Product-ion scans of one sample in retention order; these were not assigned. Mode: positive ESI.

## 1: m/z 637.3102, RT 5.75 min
m/z	norm. int.
180.102	10
188.073	6
212.061	6
224.068	42
225.067	7
303.173	6
313.152	19
315.167	6
325.181	6
335.134	100
336.137	19
337.155	10
339.124	16
347.135	50
348.136	18
349.146	9
387.129	21
388.134	14
512.210	8
617.296	31
618.289	11
635.278	6

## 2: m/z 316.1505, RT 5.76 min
m/z	norm. int.
93.070	8
121.095	7
124.076	9
125.083	5
137.061	20
160.043	6
166.085	6
169.066	8
180.102	100
181.105	18
189.095	5
204.034	30
205.044	5
206.050	7
222.046	31
224.056	5
229.090	11
240.054	9
245.094	5
258.064	9
285.124	5

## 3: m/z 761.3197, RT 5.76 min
m/z	norm. int.
165.094	3
181.084	3
237.110	3
239.064	2
245.116	3
251.160	3
253.139	2
299.139	100
300.143	5
301.160	5
303.168	4
468.252	3
469.256	3
475.172	62
476.174	21
640.246	7
642.259	3

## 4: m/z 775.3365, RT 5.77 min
m/z	norm. int.
253.106	2
299.141	5
313.155	100
314.159	22
315.154	3
389.272	3
475.171	12
599.292	2

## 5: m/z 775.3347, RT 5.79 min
m/z	norm. int.
123.040	2
137.055	3
299.139	16
300.142	3
313.155	100
314.157	19
315.164	2
427.205	2
465.243	2
475.169	22
476.186	2
599.285	3
675.244	2
775.331	2

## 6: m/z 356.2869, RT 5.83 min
m/z	norm. int.
69.072	10
81.071	11
85.029	100
85.067	5
97.102	9
98.106	6
101.060	7
105.056	6
105.069	6
107.085	7
119.087	5
121.103	5
123.045	13
131.087	11
133.100	14
135.115	7
144.102	18
162.120	6
173.130	6
187.150	6
215.178	7
229.196	5

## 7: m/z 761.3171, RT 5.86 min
m/z	norm. int.
241.135	3
287.143	3
299.139	100
300.142	15
301.151	6
355.261	4
357.280	6
373.269	3
391.285	2
459.171	2
475.171	85
476.174	22
477.175	5
478.191	3

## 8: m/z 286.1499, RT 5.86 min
m/z	norm. int.
77.043	6
84.082	10
103.055	26
105.033	8
105.070	7
115.055	50
131.050	28
135.044	78
143.050	79
144.053	7
151.102	10
157.016	9
159.047	7
161.057	11
171.045	30
172.044	7
173.063	23
185.097	6
201.055	100
202.058	15
203.067	6

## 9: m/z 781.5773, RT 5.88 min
m/z	norm. int.
247.171	2
319.242	4
337.253	19
338.257	4
339.270	5
355.263	79
356.267	19
357.278	37
358.282	9
373.275	100
374.278	27
375.284	6
391.284	37
392.288	9

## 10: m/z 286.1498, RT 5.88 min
m/z	norm. int.
79.054	4
91.055	5
103.056	4
107.087	3
115.054	87
116.059	11
117.070	6
131.050	12
135.045	67
136.049	5
143.049	68
144.054	5
151.100	5
152.103	3
159.044	11
171.044	46
172.048	5
173.061	12
201.055	100
202.058	11
203.055	3
286.148	3

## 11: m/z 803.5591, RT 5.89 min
m/z	norm. int.
355.262	5
356.268	2
357.279	9
358.284	2
373.274	8
374.279	5
375.286	2
391.284	9
392.291	5
413.266	94
414.270	24
415.283	100
416.286	25
417.291	2

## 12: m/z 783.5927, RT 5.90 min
m/z	norm. int.
161.132	2
247.169	2
337.253	6
339.269	15
340.273	2
355.264	26
356.267	6
357.279	100
358.283	26
359.285	3
373.274	30
374.278	9
375.289	11
376.293	4
391.285	13
392.287	3

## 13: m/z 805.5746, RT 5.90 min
m/z	norm. int.
413.266	22
414.268	7
415.282	100
416.286	22
417.289	4

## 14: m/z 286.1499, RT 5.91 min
m/z	norm. int.
77.040	4
93.069	4
103.055	5
115.055	100
119.085	7
131.050	9
135.045	44
135.081	4
136.047	5
143.050	57
144.053	6
151.095	4
153.053	4
159.042	13
163.080	4
171.045	31
172.045	5
173.061	14
201.055	79
202.059	15
203.069	4

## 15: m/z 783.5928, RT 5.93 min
m/z	norm. int.
309.258	24
310.263	6
319.244	2
337.252	9
338.254	2
339.268	5
355.263	51
356.267	17
357.279	25
358.282	5
373.274	100
374.277	23
375.285	5
391.285	57
392.289	15
393.288	3

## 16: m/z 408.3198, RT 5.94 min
m/z	norm. int.
105.071	9
107.087	13
109.102	12
133.101	13
145.102	45
147.118	15
149.134	19
161.133	10
185.134	13
199.149	23
201.165	12
213.165	17
215.180	13
227.181	11
245.153	9
309.258	100
310.262	21
337.253	31
355.264	71
356.267	12
373.274	10
392.245	12

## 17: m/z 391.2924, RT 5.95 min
m/z	norm. int.
95.086	19
105.070	21
107.086	23
109.102	18
119.086	24
121.102	15
131.086	15
133.102	26
145.102	100
147.117	29
149.133	33
159.117	28
161.133	19
199.149	43
201.164	29
213.165	31
215.180	29
227.179	18
309.258	94
310.261	20
337.253	21
355.264	41

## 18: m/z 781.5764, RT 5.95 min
m/z	norm. int.
309.259	34
310.262	6
327.271	2
337.253	16
338.256	4
355.263	61
356.266	16
357.274	4
373.274	100
374.278	27
375.278	4
391.285	50
392.288	15

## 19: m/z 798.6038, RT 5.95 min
m/z	norm. int.
355.264	4
373.274	12
374.278	4
391.284	25
392.287	6
410.260	2
413.267	100
414.270	11
605.397	2

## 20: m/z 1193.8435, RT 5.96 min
m/z	norm. int.
413.267	100
414.267	22
415.277	4
803.543	80
804.548	46
805.553	12
806.572	3

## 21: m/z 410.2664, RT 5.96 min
m/z	norm. int.
145.103	11
149.132	9
201.164	6
215.178	12
309.258	95
310.262	25
311.269	5
319.245	7
327.273	8
337.252	34
338.258	7
355.264	100
356.266	29
357.276	12
373.273	57
374.274	16
375.278	6
391.289	9
392.245	20
392.749	10
401.258	7
401.749	8

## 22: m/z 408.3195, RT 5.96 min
m/z	norm. int.
107.086	12
119.086	14
121.100	13
145.101	47
147.117	27
149.131	16
159.120	12
161.134	12
163.150	27
175.150	12
199.150	24
201.162	18
213.165	12
215.181	20
309.257	100
310.261	40
319.240	16
337.248	18
338.257	17
355.265	85
356.267	17
373.272	23

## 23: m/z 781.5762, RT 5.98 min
m/z	norm. int.
195.106	2
237.114	4
247.037	2
309.259	24
310.258	5
311.263	2
327.267	4
337.254	9
338.260	5
355.263	53
356.267	6
357.283	12
373.275	100
374.278	20
375.282	4
388.310	2
391.284	54
392.286	20
497.148	3

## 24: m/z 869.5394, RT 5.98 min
m/z	norm. int.
373.273	2
381.277	4
413.267	100
414.270	22
415.281	12

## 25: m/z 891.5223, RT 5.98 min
m/z	norm. int.
142.939	100
381.284	7
410.284	5
413.267	9
416.281	5
431.272	7
495.205	8
498.263	4
499.201	4
501.228	77
502.226	34
503.236	6
511.204	5
513.228	9
528.218	6
529.204	11
533.218	13
547.215	9
548.240	7
549.217	7
550.205	6
887.494	5

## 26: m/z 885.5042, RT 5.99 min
m/z	norm. int.
142.941	21
147.065	6
305.189	5
413.266	11
428.239	6
475.200	5
493.203	9
493.290	5
501.235	14
509.195	5
511.199	11
527.201	60
528.201	10
529.216	16
530.226	7
545.209	100
546.208	24
547.224	23
563.215	12
565.230	8
568.219	6

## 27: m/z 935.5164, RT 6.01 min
m/z	norm. int.
111.079	2
113.058	2
376.323	6
377.329	5
381.277	100
382.284	28
383.291	6
399.287	16
400.293	4
473.315	3
479.244	3
482.229	3
573.156	2
739.576	2

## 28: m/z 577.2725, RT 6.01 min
m/z	norm. int.
107.089	7
136.925	5
163.150	7
177.951	5
236.974	4
397.242	42
398.245	15
413.129	7
413.241	4
415.253	53
416.256	18
431.152	6
433.263	16
434.267	7
495.209	100
496.214	32
497.209	10
499.198	6
513.220	67
514.220	17
515.219	7
531.238	4

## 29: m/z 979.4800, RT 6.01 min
m/z	norm. int.
99.047	4
142.938	9
164.920	7
262.888	100
264.887	7
501.238	4
519.332	4
587.360	4
617.164	6
621.173	30
622.175	12
635.167	10
636.169	4

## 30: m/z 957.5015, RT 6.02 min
m/z	norm. int.
142.939	100
144.936	10
381.277	15
400.293	5
501.225	81
502.226	25
503.230	7
519.236	19
520.235	5
543.307	4
549.177	5
602.221	4
908.467	4

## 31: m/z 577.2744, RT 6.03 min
m/z	norm. int.
93.071	5
109.102	6
135.118	5
217.198	5
236.979	5
331.046	6
349.066	6
351.184	5
397.242	70
398.242	17
415.253	71
416.254	20
433.265	21
434.263	6
438.271	5
495.211	100
496.207	36
497.211	8
513.222	82
514.227	23
531.236	5
557.187	5

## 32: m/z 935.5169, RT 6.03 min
m/z	norm. int.
142.940	4
262.886	3
376.325	5
377.321	4
381.277	100
382.284	26
399.287	10
413.269	4
501.238	4
545.204	4

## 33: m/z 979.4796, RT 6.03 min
m/z	norm. int.
140.074	6
142.939	16
262.887	100
263.896	7
264.887	12
489.212	6
501.226	11
521.346	5
617.152	9
621.179	36
633.175	10
635.169	10

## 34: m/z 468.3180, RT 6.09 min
m/z	norm. int.
86.097	7
104.108	26
124.999	13
166.063	2
184.074	100
185.079	8
258.112	3
285.245	8
450.296	4

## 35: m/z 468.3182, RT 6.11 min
m/z	norm. int.
81.070	3
86.098	10
95.084	4
104.107	24
123.040	5
125.001	20
133.099	3
163.016	5
184.073	100
185.079	4
285.248	3
465.288	3

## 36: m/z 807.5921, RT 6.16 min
m/z	norm. int.
357.279	13
358.284	3
415.282	100
416.286	29
417.288	3
433.293	8
434.297	2

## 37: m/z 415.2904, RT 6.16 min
m/z	norm. int.
95.086	14
105.071	15
107.086	18
109.102	29
119.086	100
123.042	13
133.101	22
135.117	16
145.101	12
148.117	11
149.134	10
161.133	21
163.149	20
175.148	14
177.129	14
195.139	18
215.181	11
276.204	11
357.279	55
358.287	12
395.225	30
413.242	30

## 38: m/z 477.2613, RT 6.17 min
m/z	norm. int.
95.085	3
121.103	3
123.042	3
127.116	3
135.119	3
147.119	4
165.093	4
357.281	3
358.296	3
395.229	31
396.232	8
413.236	32
414.240	16
431.247	100
432.251	34
433.254	6
435.234	3
449.258	85
450.263	34
451.265	5
467.268	7
468.267	3

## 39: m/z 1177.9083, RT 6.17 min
m/z	norm. int.
357.279	100
358.283	26
359.286	4
375.289	34
376.293	10
393.300	8
394.304	2
749.573	4
750.575	2
785.592	17
786.596	10
787.597	3

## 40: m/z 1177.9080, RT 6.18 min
m/z	norm. int.
357.279	100
358.283	25
359.286	3
375.290	37
376.293	10
393.300	8
394.304	2
749.571	5
750.576	2
767.582	2
785.592	23
786.595	13
787.600	3

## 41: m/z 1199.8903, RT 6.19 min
m/z	norm. int.
357.279	3
415.282	100
416.286	24
417.288	3
433.292	8
611.426	6
611.928	5
807.575	27
808.578	15
809.582	3

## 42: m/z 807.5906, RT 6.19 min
m/z	norm. int.
357.279	13
358.283	5
415.282	100
416.285	26
417.287	4
431.248	2
433.292	8
449.257	2
805.532	2

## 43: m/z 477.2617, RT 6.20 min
m/z	norm. int.
81.069	3
161.098	2
165.092	5
203.181	2
357.281	3
395.229	20
396.236	4
398.232	2
413.236	27
414.244	10
431.247	100
432.253	26
433.254	4
449.257	81
450.262	23
451.267	5
467.271	3

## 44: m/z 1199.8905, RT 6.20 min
m/z	norm. int.
357.278	2
415.282	100
416.286	25
417.289	3
433.294	8
434.297	2
611.432	2
807.573	23
808.576	14
809.583	4

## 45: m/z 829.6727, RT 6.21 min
m/z	norm. int.
161.130	7
189.166	5
299.258	5
301.255	3
339.271	5
357.279	72
358.283	17
365.325	15
383.331	59
384.333	22
386.333	3
401.343	100
402.344	23
403.345	5
415.285	12
416.288	3
419.351	14
420.356	6
437.195	15
440.271	6
441.266	7
459.342	6

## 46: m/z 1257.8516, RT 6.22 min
m/z	norm. int.
357.274	5
415.281	11
416.289	6
417.293	8
459.367	5
473.242	100
474.238	11
475.243	25
476.247	6
513.257	6
807.561	13
808.574	14
809.570	6
810.581	5
863.456	5
865.536	46
866.537	22
867.527	36
868.537	17

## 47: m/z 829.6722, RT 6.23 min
m/z	norm. int.
229.194	4
255.212	4
299.260	10
339.270	8
357.279	89
358.282	25
365.322	13
366.327	5
375.284	5
383.332	100
384.334	22
385.339	4
401.342	64
402.343	17
415.293	7
419.351	15
422.266	4
437.198	8
437.264	12
440.273	14
441.291	3
825.545	4

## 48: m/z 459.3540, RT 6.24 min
m/z	norm. int.
95.087	9
137.058	6
144.089	5
161.132	12
175.152	9
185.132	8
201.164	7
219.133	5
299.134	5
413.233	5
415.281	100
416.286	24
417.288	12
419.219	6
431.247	7
434.289	6
449.264	12
457.303	7

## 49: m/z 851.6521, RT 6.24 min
m/z	norm. int.
357.283	10
358.284	3
383.326	3
401.335	2
413.177	2
415.283	18
416.286	6
433.293	3
457.198	3
457.244	3
457.338	3
459.213	2
459.344	100
460.347	29
461.354	6
462.261	4
463.263	3
823.552	2

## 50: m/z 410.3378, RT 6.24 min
m/z	norm. int.
95.085	15
107.086	20
109.102	19
119.085	17
121.101	19
133.103	13
135.118	20
147.119	28
149.134	17
161.135	27
163.147	15
175.149	18
215.180	22
221.153	19
247.168	17
261.184	21
275.201	13
339.270	13
357.279	100
358.283	24
395.226	36
396.228	11

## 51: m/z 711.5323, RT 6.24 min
m/z	norm. int.
181.084	4
193.083	5
215.176	6
243.211	8
287.207	5
297.125	4
319.151	4
319.227	5
321.168	5
321.203	4
321.235	5
323.107	4
323.147	11
323.219	4
324.150	6
339.271	11
340.272	4
357.278	100
358.281	35
375.298	4
411.168	4
416.287	8

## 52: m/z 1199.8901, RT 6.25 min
m/z	norm. int.
415.283	97
416.286	25
417.289	4
433.292	5
807.574	100
808.577	54
809.582	14
810.585	2

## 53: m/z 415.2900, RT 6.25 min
m/z	norm. int.
93.071	17
95.087	34
107.086	27
109.101	25
119.086	21
133.101	34
135.117	37
147.118	29
149.135	16
161.133	40
175.152	19
187.148	26
189.165	18
215.180	38
221.154	22
247.171	24
261.186	18
357.280	100
358.284	20
395.226	40
396.228	27
413.236	73

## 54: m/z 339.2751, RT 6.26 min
m/z	norm. int.
81.071	11
93.072	11
105.069	23
107.089	14
111.082	11
119.085	17
121.102	23
131.084	14
133.102	35
145.101	16
149.134	11
157.102	23
159.116	21
171.118	14
183.118	11
187.149	22
211.146	16
227.180	22
241.195	21
265.195	19
295.244	23
321.257	100

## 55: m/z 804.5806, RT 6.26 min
m/z	norm. int.
357.279	5
410.327	4
415.282	100
416.286	18
433.293	5
608.420	10
608.921	8
609.423	4

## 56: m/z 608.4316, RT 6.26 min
m/z	norm. int.
165.092	3
195.138	2
215.180	2
339.269	5
340.268	2
357.279	100
358.281	23
359.289	4
394.263	3
403.265	8
403.770	3
412.275	9
412.774	5
431.246	8
432.248	3
449.256	8
450.261	2
467.272	2
599.420	3
599.913	4

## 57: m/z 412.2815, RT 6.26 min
m/z	norm. int.
95.087	3
119.087	3
121.102	3
135.117	3
147.117	3
149.133	5
161.134	3
163.149	3
175.147	4
195.138	6
201.165	4
215.180	6
221.154	4
229.194	3
247.171	7
275.201	6
321.256	4
339.268	6
357.279	100
358.281	26
359.285	4
395.222	3

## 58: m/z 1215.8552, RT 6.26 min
m/z	norm. int.
357.277	6
375.288	4
431.257	8
432.259	2
785.593	5
823.538	100
824.543	52
825.545	14
826.543	4
827.532	2
829.556	10
829.653	2
830.560	2

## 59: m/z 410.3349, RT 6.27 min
m/z	norm. int.
81.070	10
93.070	8
95.086	10
105.071	11
107.086	9
109.102	15
119.086	8
121.102	15
135.117	10
147.116	18
149.132	11
161.133	20
163.148	8
187.149	8
215.183	17
247.171	14
261.185	11
275.202	16
357.278	100
358.281	14
395.226	43
396.231	9

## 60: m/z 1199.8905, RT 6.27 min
m/z	norm. int.
415.283	100
416.286	24
417.289	4
433.294	6
807.575	96
808.579	51
809.581	14
810.584	2

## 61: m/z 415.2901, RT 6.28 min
m/z	norm. int.
95.086	38
107.086	48
109.102	52
119.087	29
121.103	42
133.102	34
135.117	58
147.117	58
148.122	25
149.133	32
161.133	47
187.149	31
195.138	23
215.179	26
221.156	30
229.195	24
247.170	35
357.278	96
358.284	47
395.229	44
396.232	23
413.238	100

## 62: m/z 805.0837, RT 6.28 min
m/z	norm. int.
357.280	4
410.327	3
415.282	100
416.286	20
417.289	2
433.293	6
608.419	8
608.920	6
609.424	3

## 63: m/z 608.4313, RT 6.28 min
m/z	norm. int.
161.132	3
165.093	4
195.139	4
339.270	6
357.280	100
358.284	27
359.292	5
394.261	4
395.265	3
403.270	4
403.770	3
404.274	3
412.276	12
412.773	4
421.276	3
431.248	6
432.251	3
449.258	9
450.264	3
467.264	3
599.415	2
599.924	3

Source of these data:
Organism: Homo sapiens
MS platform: maXis
Run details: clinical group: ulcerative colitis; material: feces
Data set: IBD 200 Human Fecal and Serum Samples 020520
